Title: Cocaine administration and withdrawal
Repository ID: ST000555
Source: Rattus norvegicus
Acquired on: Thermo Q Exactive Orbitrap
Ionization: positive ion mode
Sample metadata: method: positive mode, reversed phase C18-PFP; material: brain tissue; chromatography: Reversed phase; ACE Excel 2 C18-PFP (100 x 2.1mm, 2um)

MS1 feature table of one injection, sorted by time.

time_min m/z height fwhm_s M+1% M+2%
1.73 150.1 8.6e4 2 - -
1.74 133.2 1.4e5 2 - -
1.74 485.4 7.2e4 2 26 -
1.74 241.3 5.4e4 2 - -
1.74 267.1 3.1e4 3 - -
1.75 505.8 4.6e4 2 53 -
1.75 192.2 4.5e4 2 - -
1.75 416.0 4.0e4 2 - -
1.75 96.0 1.0e5 13 - -
1.75 269.1 4.7e4 2 - -
1.75 115.2 3.4e4 19 - -
1.77 283.0 1.0e5 2 18 18
1.77 346.1 5.7e4 11 32 -
1.77 519.9 5.5e4 2 - -
1.77 223.2 5.5e4 2 - -
1.77 281.3 3.2e4 3 - -
1.78 301.1 6.5e4 2 - -
1.78 305.4 3.8e4 5 - -
1.78 384.9 3.7e4 3 - -
1.78 216.1 8.1e4 2 - -
1.78 204.1 4.5e4 3 - -
1.79 201.1 7.9e4 2 - -
1.80 220.1 7.3e4 3 - -
1.80 243.1 5.8e4 2 27 -
1.80 228.2 4.5e4 2 - -
1.80 455.2 3.2e4 2 28 -
1.81 610.3 5.0e4 2 16 -
1.82 458.0 5.1e4 3 - -
1.82 105.2 4.2e4 7 - -
1.82 535.6 3.2e4 2 - -
1.82 178.1 3.6e4 2 - -
1.83 384.8 3.4e4 2 - -
1.83 214.1 3.0e4 2 - -
1.84 257.1 8.5e4 2 - -
1.84 505.8 4.7e4 1 - -
1.84 251.2 1.1e5 2 22 -
1.84 161.3 4.2e4 7 - -
1.86 218.1 4.3e4 3 - -
1.87 452.2 7.4e4 2 27 16
1.87 532.7 5.5e4 2 36 -
1.87 234.0 4.2e4 7 - -
1.87 128.3 1.3e5 2 - -
1.87 317.9 1.0e5 2 - -
1.87 345.0 7.0e4 3 - -
1.87 287.1 4.2e4 2 - -
1.87 344.2 3.5e4 2 - -
1.87 317.2 3.0e4 3 - -
1.88 144.3 6.1e4 3 - -
1.88 243.4 1.1e5 3 - -
1.88 338.2 7.4e4 2 - -
1.88 336.9 6.4e4 2 - -
1.88 302.2 5.3e4 2 - -
1.88 412.1 3.9e4 2 - -
1.88 264.1 3.6e4 2 - -
1.88 485.4 3.2e4 2 - -
1.89 188.1 4.9e4 3 - -
1.89 390.2 3.6e4 4 - -
1.89 521.4 3.3e4 3 - -
1.90 330.2 1.2e5 2 - -
1.90 363.0 1.2e5 5 32 -
1.90 277.1 1.2e5 2 22 -
1.90 309.9 8.7e4 3 - -
1.90 311.0 5.1e4 2 - -
1.90 226.1 3.7e4 2 - -
1.90 415.9 3.5e4 2 - -
1.90 381.9 3.1e4 4 - -
1.91 225.2 1.2e5 2 - -
1.91 525.6 4.4e4 4 - -
1.91 341.5 3.7e4 1 - -
1.91 246.2 7.2e4 2 - -
1.91 221.2 5.0e4 4 - -
1.91 682.0 4.7e4 3 - -
1.92 260.1 3.2e4 2 - -
1.93 404.2 7.8e4 4 - -
1.93 405.2 3.9e4 4 - -
1.93 524.8 3.6e4 2 - -
1.93 203.1 7.9e4 2 - -
1.93 428.3 4.3e4 1 - -
1.93 629.3 3.5e4 2 37 -
1.94 352.1 1.2e5 6 - -
1.94 418.2 9.6e4 2 40 -
1.94 455.5 7.6e4 2 - -
1.94 436.2 4.8e4 2 - -
1.94 606.9 4.4e4 2 - -
1.94 364.7 4.3e4 2 - -
1.94 398.2 3.3e4 3 - -
1.95 638.2 4.6e4 4 - -
1.95 856.2 3.8e4 2 52 -
1.95 257.1 1.2e5 2 - -
1.95 478.7 8.4e4 2 - -
1.95 429.3 6.8e4 2 21 -
1.95 385.6 3.6e4 3 - -
1.96 551.0 9.2e4 2 33 -
1.96 389.1 3.5e4 2 - -
1.97 503.9 7.3e4 2 25 12
1.97 536.7 6.3e4 2 47 -
1.97 389.3 3.6e4 2 - -
1.97 353.1 3.1e4 7 - -
1.97 536.2 9.1e4 2 - -
1.98 343.1 9.8e4 2 17 -
1.98 787.7 8.9e4 2 34 -
1.98 382.2 7.0e4 2 31 -
1.98 449.2 5.0e4 3 27 -
1.98 513.9 4.0e4 2 - -
1.98 542.3 3.8e4 2 35 -
1.98 402.4 3.7e4 4 - -
1.98 226.2 3.1e4 2 - -
1.98 212.1 9.1e4 4 - -
1.98 501.0 3.7e4 5 - -
1.99 189.1 7.3e4 2 - -
1.99 264.0 4.5e4 2 - -
1.99 681.9 3.7e4 2 65 19
2.00 150.1 1.4e5 2 - -
2.00 133.1 1.3e5 2 16 -
2.00 219.2 4.9e4 2 - -
2.00 234.1 4.3e4 2 - -
2.00 246.1 3.7e4 2 - -
2.00 524.9 3.5e4 3 - -
2.00 165.0 4.3e4 6 - -
2.01 434.2 4.9e4 4 - -
2.01 434.9 3.7e4 3 24 -
2.01 446.0 3.4e4 3 - -
2.02 593.4 6.1e4 2 - -
2.02 361.4 4.3e4 3 - -
2.03 438.9 1.5e5 4 28 10
2.03 451.5 1.3e5 2 - -
2.03 601.7 9.0e4 2 31 -
2.03 242.2 7.1e4 2 - -
2.03 492.2 6.4e4 2 50 -
2.03 319.1 5.3e4 2 - -
2.03 711.7 3.4e4 2 - -
2.03 335.3 3.0e4 2 - -
2.04 337.1 3.1e4 2 - -
2.04 382.0 1.3e5 2 28 -
2.04 519.9 1.2e5 2 19 -
2.04 238.3 5.7e4 2 - -
2.04 576.9 5.5e4 3 - -
2.04 536.7 3.8e4 3 - -
2.05 631.1 8.3e4 3 - -
2.05 630.4 5.7e4 3 - -
2.05 373.2 4.3e4 4 - -
2.05 475.0 4.0e4 3 43 -
2.05 731.8 3.4e4 2 - -
2.06 630.8 9.7e4 4 - -
2.06 209.2 9.6e4 13 - -
2.06 714.3 7.8e4 1 - -
2.06 380.2 7.4e4 3 - -
2.06 749.3 6.7e4 2 - -
2.06 184.1 5.1e4 3 - -
2.06 767.9 4.8e4 1 67 -
2.06 379.0 4.8e4 3 - -
2.06 491.9 4.5e4 2 - -
2.06 432.1 3.4e4 2 45 -
2.07 180.2 1.2e5 10 - -
2.07 257.1 9.7e4 2 - -
2.07 698.9 8.7e4 1 - -
2.07 341.3 6.9e4 2 - -
2.07 428.1 6.4e4 3 - -
2.07 385.1 5.1e4 5 - -
2.07 546.1 4.2e4 3 - -
2.07 579.0 4.1e4 3 52 16
2.07 512.4 3.6e4 3 44 -
2.07 442.3 3.6e4 3 - -
2.07 381.2 3.3e4 4 - -
2.07 386.1 1.2e5 2 15 -
2.07 578.2 6.5e4 3 - -
2.07 364.2 5.1e4 3 30 25
2.07 201.1 4.7e4 3 - -
2.07 452.4 4.4e4 2 - -
2.07 203.1 4.3e4 3 - -
2.08 665.9 8.7e4 2 - -
2.08 232.2 6.5e4 2 - -
2.08 264.0 5.5e4 2 - -
2.08 511.1 4.1e4 2 - -
2.08 231.1 4.1e4 3 - -
2.08 363.6 3.9e4 4 - -
2.09 212.1 1.2e5 2 - -
2.09 419.8 1.1e5 2 - -
2.09 229.0 1.0e5 2 - -
2.09 233.2 4.8e4 2 - -
2.09 315.2 3.8e4 3 - -
2.09 351.3 3.5e4 2 - -
2.09 230.0 3.3e4 2 - -
2.09 210.1 9.3e4 2 - -
2.09 598.1 9.3e4 2 - -
2.09 551.1 7.9e4 2 37 14
2.09 293.4 5.1e4 2 - -
2.09 429.2 3.4e4 3 - -
2.10 457.8 3.4e4 4 - -
2.11 329.5 4.3e4 3 - -
2.11 591.0 3.2e4 3 - -
2.12 261.1 5.2e4 3 - -
2.13 509.8 1.0e5 2 28 -
2.13 238.2 8.2e4 2 - -
2.13 389.2 4.4e4 3 - -
2.13 237.2 4.4e4 2 - -
2.13 679.2 3.8e4 2 33 -
2.14 240.2 4.6e4 2 - -
2.14 471.3 4.6e4 3 - -
2.14 239.2 3.8e4 12 - -
2.14 257.1 3.7e4 3 - -
2.14 482.6 3.2e4 3 - -
2.14 475.0 3.1e4 3 47 -
2.14 936.9 3.1e4 2 - -
2.14 743.9 6.0e4 2 - -
2.14 514.4 3.6e4 4 - -
2.14 553.2 3.3e4 2 - -
2.14 550.4 3.1e4 4 - -
2.15 357.9 1.5e5 2 - -
2.15 380.3 5.8e4 2 - -
2.15 295.1 5.5e4 2 33 -
2.15 357.3 4.9e4 2 - -
2.15 306.2 3.9e4 2 - -
2.15 472.1 3.1e4 3 - -
2.16 393.2 5.4e4 2 - -
2.16 519.9 4.6e4 3 - -
2.16 423.4 6.4e4 2 19 -
2.16 280.1 3.8e4 5 - -
2.17 258.6 6.8e4 3 - -
2.17 445.8 3.6e4 6 - -
2.17 264.0 3.2e4 3 - -
2.17 268.1 3.1e4 3 - -
2.18 499.1 6.9e4 2 30 -
2.18 501.2 5.5e4 2 43 -
2.18 155.2 3.2e4 20 - -
2.19 570.1 3.3e4 3 - -
2.20 416.1 4.2e4 4 - -
2.20 223.2 1.4e5 9 - -
2.20 253.2 8.5e4 2 20 -
2.20 323.3 3.0e4 3 - -
2.21 256.1 1.2e5 6 - -
2.21 599.3 4.0e4 2 - -
2.21 192.2 1.2e5 2 - -
2.21 300.4 8.3e4 2 - -
2.21 435.9 4.0e4 2 - -
2.22 193.2 8.8e4 2 - -
2.22 213.0 6.5e4 2 - -
2.22 194.2 5.4e4 3 - -
2.22 403.2 4.9e4 2 - -
2.22 191.2 3.4e4 2 - -
2.23 404.4 1.1e5 2 - -
2.23 829.1 3.4e4 2 - -
2.23 489.8 3.2e4 2 - -
2.23 281.2 6.7e4 2 - -
2.23 397.8 6.3e4 2 - -
2.24 348.9 1.3e5 2 31 -
2.24 430.9 7.7e4 2 29 -
2.24 918.3 4.2e4 2 52 -
2.24 808.0 4.2e4 1 - -
2.24 667.0 3.5e4 1 - -
2.24 426.8 3.4e4 2 - -
2.24 932.1 3.4e4 2 - -
2.24 321.3 3.3e4 3 - -
2.24 484.5 3.3e4 2 - -
2.24 443.0 3.1e4 4 - -
2.25 354.2 9.3e4 3 38 -
2.25 91.2 4.0e4 39 - -
2.25 818.4 3.7e4 2 - -
2.26 259.3 6.8e4 3 - -
2.26 164.1 6.7e4 2 - -
2.26 147.1 5.9e4 2 - -
2.26 351.1 3.5e4 2 37 -
2.26 298.2 3.3e4 2 - -
2.26 341.3 3.0e4 3 - -
2.27 456.4 6.0e4 2 - -
2.27 457.3 4.4e4 2 - -
2.27 359.4 4.1e4 3 - -
2.28 646.7 5.5e4 2 - -
2.28 295.1 5.0e4 2 - -
2.29 494.9 1.4e5 2 - -
2.29 646.0 1.1e5 2 - -
2.29 431.7 6.1e4 3 - -
2.29 435.2 3.9e4 3 - -
2.29 95.7 8.2e4 6 - -
2.30 552.0 5.5e4 2 - -
2.30 579.6 3.6e4 3 - -
2.30 621.1 3.5e4 2 - -
2.30 225.1 5.4e4 2 - -
2.30 337.2 3.3e4 2 - -
2.31 368.2 1.1e5 3 36 -
2.32 764.8 3.9e4 2 - -
2.32 324.2 3.1e4 3 - -
2.33 367.8 1.0e5 4 - -
2.33 612.6 7.3e4 4 - -
2.33 481.9 4.8e4 3 - -
2.33 221.3 1.2e5 7 - -
2.33 448.3 3.1e4 3 - -
2.34 127.2 1.2e5 2 - -
2.35 300.3 7.9e4 3 - -
2.35 249.2 6.2e4 9 - -
2.35 292.4 3.9e4 2 - -
2.35 222.2 5.4e4 11 - -
2.36 507.9 1.3e5 2 14 -
2.36 476.8 6.3e4 2 - -
2.36 206.1 6.0e4 2 - -
2.36 281.3 5.2e4 2 - -
2.36 760.9 3.5e4 2 76 -
2.37 194.1 6.7e4 2 - -
2.37 226.0 5.6e4 2 - -
2.37 476.4 5.3e4 2 - -
2.37 460.2 5.2e4 2 33 -
2.37 274.0 5.3e4 2 - -
2.38 306.3 8.1e4 2 - -
2.38 574.1 6.5e4 2 - -
2.38 295.1 5.0e4 3 - -
2.39 574.5 4.9e4 4 20 -
2.39 176.1 4.7e4 3 - -
2.39 577.8 3.1e4 2 - -
2.39 137.2 4.9e4 3 - -
2.39 172.1 4.0e4 4 - -
2.39 469.1 3.8e4 2 - -
2.40 241.2 6.6e4 5 28 -
2.40 214.0 4.0e4 2 - -
2.41 440.8 6.1e4 2 - -
2.41 216.1 6.1e4 11 - -
2.41 231.1 3.4e4 3 - -
2.41 675.3 3.3e4 3 - -
2.41 654.0 3.1e4 2 - -
2.41 144.3 5.5e4 4 - -
2.41 303.3 3.5e4 2 - -
2.41 105.1 3.4e4 28 - -
2.42 292.3 3.4e4 3 - -
2.44 96.0 1.2e5 8 - -
2.44 344.8 8.6e4 2 13 -
2.44 395.4 6.0e4 3 - -
2.44 87.2 5.3e4 20 - -
2.44 563.4 3.4e4 2 - -
2.44 199.1 9.3e4 11 - -
2.44 526.8 7.2e4 4 - -
2.44 523.3 3.1e4 8 - -
2.45 625.8 1.2e5 3 - -
2.46 413.0 1.4e5 2 22 11
2.46 976.2 1.2e5 2 15 -
2.46 262.2 1.0e5 2 22 -
2.46 813.7 7.5e4 3 17 -
2.46 527.3 7.4e4 2 - -
2.46 375.1 9.4e4 2 30 -
2.46 206.1 7.1e4 2 - -
2.46 693.9 4.4e4 2 70 -
2.46 610.5 4.4e4 3 - -
2.46 305.3 3.9e4 2 - -
2.46 173.0 3.7e4 19 - -
2.46 283.2 3.6e4 2 - -
2.47 237.1 8.0e4 2 19 -
2.47 224.2 6.1e4 3 - -
2.47 254.0 5.5e4 2 - -
2.47 812.9 3.5e4 3 - -
2.47 259.2 3.3e4 4 - -
2.48 261.2 1.1e5 2 - -
2.48 207.2 9.0e4 4 - -
2.48 314.1 8.3e4 2 - -
2.48 643.0 6.7e4 2 - -
2.48 482.5 6.0e4 2 38 -
2.48 651.9 5.5e4 2 - -
2.48 503.1 4.1e4 4 - -
2.48 843.2 3.4e4 3 - -
2.49 354.1 9.8e4 2 26 -
2.49 371.0 3.7e4 9 - -
2.49 494.3 3.5e4 3 - -
2.49 670.3 3.2e4 2 - -
2.49 489.4 3.1e4 3 - -
2.50 571.5 8.4e4 3 - -
2.50 360.4 6.7e4 2 - -
2.50 494.9 5.6e4 3 29 -
2.50 426.0 4.5e4 2 - -
2.50 218.1 5.9e4 3 - -
2.50 761.5 3.4e4 3 - -
2.51 307.2 5.2e4 2 - -
2.51 819.9 4.0e4 4 - -
2.51 659.6 3.7e4 2 - -
2.52 653.6 1.1e5 2 - -
2.52 460.2 4.2e4 2 - -
2.52 457.4 3.7e4 2 - -
2.52 370.3 3.4e4 6 - -
2.52 653.0 1.4e5 2 - -
2.52 458.2 4.2e4 2 47 -
2.52 398.3 4.0e4 5 - -
2.52 161.2 3.8e4 19 - -
2.52 438.1 3.1e4 3 - -
2.54 402.5 6.3e4 4 - -
2.54 487.2 5.7e4 3 41 -
2.54 348.2 3.5e4 2 - -
2.54 486.2 5.6e4 2 - -
2.54 983.5 4.0e4 5 - -
2.54 117.2 4.0e4 36 - -
2.54 234.1 3.2e4 12 - -
2.55 797.4 6.6e4 2 - -
2.55 295.3 4.9e4 4 - -
2.55 179.2 4.8e4 3 - -
2.56 300.0 6.5e4 4 - -
2.56 284.3 3.7e4 4 - -
2.56 414.1 1.3e5 3 - -
2.56 552.6 9.3e4 2 - -
2.56 648.4 6.9e4 2 - -
2.56 736.4 6.1e4 2 - -
2.56 192.2 5.1e4 2 - -
2.56 357.9 4.8e4 3 - -
2.56 364.1 4.4e4 3 - -
2.56 819.7 4.3e4 2 - -
2.56 446.7 3.7e4 4 - -
